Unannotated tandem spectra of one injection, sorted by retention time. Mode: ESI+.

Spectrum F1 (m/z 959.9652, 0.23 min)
113.109 , 4
247.932 , 5
280.083 , 13
290.957 , 5
291.950 , 7
299.928 , 6
309.856 , 6
339.948 , 6
365.115 , 6
388.042 , 5
449.916 , 7
469.921 , 3
481.043 , 6
486.950 , 8
559.661 , 3
578.278 , 5
619.963 , 5
677.976 , 6
692.654 , 13
713.978 , 6
729.075 , 7
744.367 , 9
754.960 , 6
805.972 , 4
825.863 , 8
827.973 , 7
921.951 , 5
922.031 , 5
957.977 , 5
959.970 , 100

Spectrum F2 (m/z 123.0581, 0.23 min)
79.041 , 6
80.052 , 66
95.052 , 16
96.048 , 43
123.058 , 100

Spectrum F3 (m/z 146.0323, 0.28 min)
84.047 , 100
84.085 , 18
85.032 , 7
85.963 , 8
86.995 , 10
87.047 , 9
100.028 , 4
102.058 , 4
102.970 , 6
118.040 , 5
120.054 , 4
123.016 , 9
130.052 , 14
130.087 , 9
146.030 , 4

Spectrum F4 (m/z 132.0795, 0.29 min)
86.074 , 4
87.058 , 17
87.082 , 11
90.058 , 100
91.063 , 2
105.005 , 1
114.069 , 9
115.053 , 2
132.079 , 83

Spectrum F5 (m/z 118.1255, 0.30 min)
75.101 , 4
76.931 , 3
100.115 , 92
118.125 , 100

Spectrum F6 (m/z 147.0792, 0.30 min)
82.069 , 1
84.047 , 100
84.084 , 14
85.033 , 2
86.995 , 2
87.047 , 2
97.991 , 1
102.057 , 3
105.006 , 1
119.033 , 1
123.020 , 1
130.053 , 17
130.090 , 1
137.045 , 2
141.960 , 1

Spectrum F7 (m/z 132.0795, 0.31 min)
86.074 , 1
87.059 , 13
87.083 , 7
90.058 , 100
114.068 , 6
115.054 , 3
132.080 , 60

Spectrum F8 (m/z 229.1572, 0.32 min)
74.933 , 2
84.085 , 1
85.031 , 1
96.083 , 6
98.061 , 7
110.076 , 1
114.057 , 11
114.099 , 2
115.072 , 2
123.076 , 2
124.080 , 6
126.026 , 1
126.091 , 2
127.060 , 1
127.093 , 1
130.048 , 2
131.017 , 2
136.000 , 2
136.066 , 2
142.089 , 65
143.095 , 4
154.945 , 2
166.009 , 2
170.085 , 2
174.988 , 2
176.986 , 2
183.112 , 2
184.154 , 2
188.926 , 1
191.114 , 1
192.979 , 2
194.924 , 1
200.012 , 1
201.004 , 1
218.002 , 2
229.157 , 100

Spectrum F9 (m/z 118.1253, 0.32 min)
86.993 , 3
94.947 , 5
100.056 , 3
100.117 , 41
101.121 , 9
118.125 , 100

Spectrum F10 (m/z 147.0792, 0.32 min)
84.047 , 100
84.085 , 12
84.966 , 3
85.028 , 4
85.050 , 6
85.085 , 3
87.053 , 2
102.060 , 4
102.971 , 3
119.071 , 2
123.017 , 2
130.052 , 13

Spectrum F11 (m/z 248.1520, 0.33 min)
84.048 , 7
84.083 , 19
85.032 , 100
96.922 , 5
98.988 , 4
103.042 , 5
118.093 , 15
123.058 , 5
130.008 , 8
131.018 , 6
131.079 , 4
132.024 , 6
133.036 , 8
133.104 , 4
144.084 , 8
144.103 , 7
154.948 , 9
156.979 , 8
157.042 , 4
163.054 , 6
174.989 , 16
183.999 , 5
189.985 , 5
190.967 , 6
198.002 , 5
202.022 , 2
202.983 , 5
205.918 , 6
229.035 , 6
248.151 , 35

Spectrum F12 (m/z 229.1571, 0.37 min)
96.082 , 20
98.058 , 6
98.987 , 12
121.033 , 6
131.977 , 5
136.061 , 7
138.964 , 7
142.091 , 31
149.030 , 5
156.979 , 13
158.018 , 5
158.090 , 6
158.971 , 7
172.926 , 6
176.981 , 4
178.079 , 8
194.962 , 8
229.158 , 100

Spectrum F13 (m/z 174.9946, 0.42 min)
84.083 , 9
84.962 , 100
85.947 , 14
86.011 , 14
86.999 , 9
87.043 , 12
102.971 , 10
112.957 , 13
115.016 , 16
120.985 , 12
123.005 , 5
130.103 , 14
131.019 , 11
139.005 , 13
147.002 , 9
151.022 , 13
173.079 , 9

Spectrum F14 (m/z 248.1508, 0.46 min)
84.048 , 11
84.084 , 17
84.962 , 12
85.031 , 100
86.032 , 11
112.993 , 10
125.961 , 5
131.021 , 11
132.973 , 9
140.072 , 7
144.103 , 9
149.028 , 10
165.017 , 14
168.961 , 11
201.988 , 9
202.986 , 10
214.021 , 9
221.081 , 11
248.153 , 52

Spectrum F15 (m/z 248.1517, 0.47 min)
84.084 , 2
85.032 , 100
86.033 , 13
87.995 , 3
95.083 , 4
103.041 , 8
110.977 , 4
115.965 , 5
123.026 , 4
126.979 , 4
134.985 , 3
136.063 , 3
139.014 , 4
144.106 , 4
150.057 , 4
150.977 , 4
158.086 , 4
189.072 , 5
190.962 , 3
202.969 , 6
210.928 , 3
211.950 , 4
214.957 , 4
231.053 , 3
236.955 , 3
248.150 , 24

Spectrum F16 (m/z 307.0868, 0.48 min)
84.047 , 100
85.043 , 64
86.995 , 15
92.018 , 15
97.068 , 19
99.053 , 14
107.061 , 27
109.055 , 13
109.108 , 17
111.004 , 14
113.035 , 11
115.025 , 14
123.057 , 18
123.086 , 13
130.049 , 26
131.047 , 23
131.065 , 22
135.056 , 14
136.062 , 26
137.049 , 13
137.067 , 15
147.015 , 13
154.025 , 12
162.981 , 14
170.028 , 13
174.043 , 17
176.087 , 15
179.050 , 13
185.036 , 12
193.001 , 13
224.078 , 17
246.128 , 16
249.949 , 18
252.013 , 14
263.151 , 40
305.264 , 14

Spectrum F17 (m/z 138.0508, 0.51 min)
74.954 , 12
79.056 , 11
82.047 , 15
83.051 , 13
91.051 , 9
93.069 , 14
94.026 , 11
94.045 , 29
103.053 , 10
110.038 , 100
111.042 , 8
119.038 , 63
120.036 , 12
129.030 , 7
136.065 , 14

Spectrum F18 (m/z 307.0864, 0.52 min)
76.023 , 20
78.021 , 8
83.066 , 10
84.047 , 100
85.041 , 7
86.988 , 7
92.022 , 12
96.047 , 14
98.977 , 8
99.070 , 10
110.005 , 8
110.067 , 9
113.012 , 7
116.015 , 7
120.994 , 9
131.043 , 7
131.996 , 21
142.052 , 7
144.016 , 11
156.010 , 7
156.067 , 16
160.012 , 10
162.028 , 8
177.037 , 24
185.039 , 8
187.078 , 10
211.016 , 7
231.048 , 30
231.897 , 7
235.030 , 17
263.147 , 16
264.998 , 9
289.967 , 9
291.074 , 18
293.071 , 9
302.011 , 7

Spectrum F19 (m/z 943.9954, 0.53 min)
99.097 , 13
136.063 , 15
159.030 , 13
292.076 , 10
299.930 , 7
318.908 , 6
369.807 , 12
420.907 , 7
426.456 , 13
494.599 , 11
573.689 , 8
632.052 , 7
636.209 , 12
683.742 , 8
685.010 , 8
692.011 , 11
695.648 , 19
739.660 , 13
787.113 , 19
797.738 , 9
851.747 , 9
891.663 , 5
897.876 , 7
943.991 , 100

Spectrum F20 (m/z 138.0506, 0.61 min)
82.043 , 15
94.043 , 42
110.037 , 100
111.890 , 4
118.926 , 11
118.946 , 8
119.039 , 27
120.041 , 11
121.068 , 7

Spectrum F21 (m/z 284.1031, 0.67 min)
83.087 , 5
84.084 , 5
84.965 , 8
85.087 , 7
97.004 , 8
97.107 , 5
107.004 , 4
110.039 , 7
111.970 , 6
125.050 , 7
128.045 , 5
135.034 , 12
135.906 , 6
135.981 , 6
136.060 , 5
145.016 , 4
149.138 , 6
152.059 , 100
153.042 , 46
153.818 , 3
186.948 , 4
203.950 , 7
211.929 , 6
237.911 , 7
247.245 , 7
255.951 , 2
263.067 , 4
282.285 , 6
284.102 , 6

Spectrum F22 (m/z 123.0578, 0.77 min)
79.042 , 3
80.054 , 38
81.054 , 3
95.065 , 5
96.048 , 19
97.049 , 3
105.045 , 4
105.073 , 3
106.029 , 6
123.058 , 100

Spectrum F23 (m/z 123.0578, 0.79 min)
78.037 , 6
80.052 , 74
96.046 , 11
106.030 , 2
123.058 , 100

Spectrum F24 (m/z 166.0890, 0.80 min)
77.042 , 5
79.058 , 16
80.054 , 6
84.963 , 47
93.072 , 6
94.068 , 6
95.056 , 5
97.008 , 5
102.971 , 4
103.057 , 33
104.057 , 4
105.050 , 3
106.049 , 3
119.076 , 9
120.084 , 100
120.985 , 9
122.071 , 4
125.006 , 5
136.950 , 5
137.956 , 3

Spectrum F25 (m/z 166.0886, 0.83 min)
74.955 , 2
81.035 , 1
84.963 , 18
90.951 , 1
91.056 , 4
91.960 , 1
93.075 , 4
95.052 , 4
102.971 , 6
103.057 , 29
104.060 , 2
105.045 , 1
107.048 , 2
120.025 , 2
120.083 , 100
121.087 , 5
123.079 , 1
125.164 , 1
138.991 , 1
159.970 , 2

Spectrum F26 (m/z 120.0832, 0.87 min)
91.060 , 8
91.960 , 9
93.070 , 3
95.053 , 11
96.994 , 5
103.056 , 100
120.083 , 98

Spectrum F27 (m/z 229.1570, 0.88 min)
74.955 , 7
84.962 , 12
86.970 , 10
90.949 , 13
97.972 , 6
109.034 , 10
113.964 , 8
114.057 , 18
116.002 , 7
121.106 , 6
128.957 , 16
136.959 , 6
140.987 , 11
142.089 , 70
143.089 , 12
146.965 , 10
149.983 , 9
153.954 , 6
162.009 , 6
163.942 , 7
164.033 , 15
169.016 , 5
176.989 , 7
177.007 , 9
181.945 , 11
190.966 , 12
200.891 , 9
203.940 , 7
204.945 , 9
204.969 , 13
223.944 , 13
229.159 , 100

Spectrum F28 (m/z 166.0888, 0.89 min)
79.057 , 10
80.060 , 2
84.963 , 10
91.056 , 6
93.072 , 13
95.052 , 2
102.973 , 1
103.057 , 44
104.062 , 5
105.049 , 6
107.054 , 7
109.069 , 2
114.979 , 2
118.047 , 1
120.083 , 100
120.115 , 2
120.136 , 1
120.982 , 2
121.086 , 6
131.051 , 2
166.091 , 3

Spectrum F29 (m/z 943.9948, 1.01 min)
104.108 , 6
203.227 , 7
262.887 , 12
306.078 , 13
342.934 , 6
395.854 , 6
418.122 , 9
432.912 , 8
433.491 , 8
436.778 , 7
440.912 , 5
452.869 , 6
507.370 , 7
511.973 , 7
525.937 , 9
530.966 , 8
540.385 , 11
569.215 , 10
609.971 , 5
610.100 , 4
715.755 , 10
724.758 , 5
807.992 , 7
833.602 , 7
944.000 , 100

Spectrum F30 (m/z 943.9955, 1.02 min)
100.115 , 6
185.959 , 12
296.282 , 13
319.923 , 10
332.890 , 7
343.171 , 6
348.408 , 12
380.815 , 6
407.951 , 10
427.943 , 12
479.081 , 9
551.868 , 13
555.070 , 10
570.102 , 6
584.754 , 3
620.735 , 6
620.762 , 6
766.851 , 6
787.614 , 5
943.995 , 100

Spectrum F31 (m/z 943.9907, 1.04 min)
80.950 , 6
286.086 , 5
356.820 , 8
417.956 , 4
431.932 , 5
477.838 , 11
492.079 , 6
493.498 , 6
577.826 , 5
620.474 , 8
646.740 , 4
651.619 , 7
657.951 , 3
665.050 , 5
666.661 , 5
736.897 , 5
807.760 , 6
897.367 , 6
915.654 , 4
922.006 , 5
943.993 , 100

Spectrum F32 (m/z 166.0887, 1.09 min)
77.042 , 3
79.057 , 11
81.074 , 2
83.053 , 1
84.964 , 17
91.059 , 3
93.071 , 4
94.064 , 4
95.053 , 3
102.973 , 3
103.057 , 40
103.982 , 3
105.050 , 3
118.063 , 3
119.073 , 4
120.084 , 100
121.089 , 10
124.089 , 3
125.990 , 2
130.098 , 3
131.050 , 4
138.956 , 2

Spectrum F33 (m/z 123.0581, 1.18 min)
80.052 , 100
95.063 , 5
96.049 , 25
96.101 , 4
105.048 , 3
123.058 , 96

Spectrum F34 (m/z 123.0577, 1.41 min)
78.040 , 4
80.052 , 73
84.066 , 6
96.050 , 12
96.997 , 4
97.006 , 5
123.059 , 100

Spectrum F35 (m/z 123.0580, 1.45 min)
78.037 , 26
80.053 , 47
81.054 , 4
96.046 , 14
123.059 , 100

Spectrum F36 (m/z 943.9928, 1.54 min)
82.949 , 12
91.021 , 13
132.992 , 9
280.071 , 17
288.045 , 9
321.855 , 16
411.853 , 17
411.943 , 5
474.772 , 7
504.800 , 22
507.615 , 16
509.863 , 13
543.093 , 14
559.696 , 10
572.286 , 8
583.943 , 9
593.488 , 11
762.455 , 5
940.984 , 9
943.980 , 100

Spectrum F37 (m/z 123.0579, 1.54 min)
79.060 , 4
80.052 , 100
80.097 , 2
96.048 , 20
123.058 , 85

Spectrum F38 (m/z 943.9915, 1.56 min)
86.067 , 14
93.016 , 12
177.981 , 11
313.189 , 10
347.888 , 8
409.990 , 8
435.426 , 6
458.326 , 10
463.277 , 11
493.860 , 15
507.965 , 12
558.245 , 9
633.234 , 6
645.297 , 12
677.950 , 6
732.909 , 9
808.012 , 8
832.599 , 5
848.828 , 7
943.993 , 100

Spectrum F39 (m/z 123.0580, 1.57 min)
78.037 , 11
80.052 , 61
95.053 , 3
96.048 , 5
123.058 , 100

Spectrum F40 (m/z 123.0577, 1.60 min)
77.008 , 5
77.044 , 5
78.038 , 10
79.046 , 7
80.053 , 92
81.058 , 8
96.049 , 25
97.010 , 5
106.030 , 16
123.058 , 100

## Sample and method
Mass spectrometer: maXis
Preparation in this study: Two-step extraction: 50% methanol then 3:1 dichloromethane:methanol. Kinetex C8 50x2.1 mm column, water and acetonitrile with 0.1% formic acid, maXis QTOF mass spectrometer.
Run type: pooled QC
Study: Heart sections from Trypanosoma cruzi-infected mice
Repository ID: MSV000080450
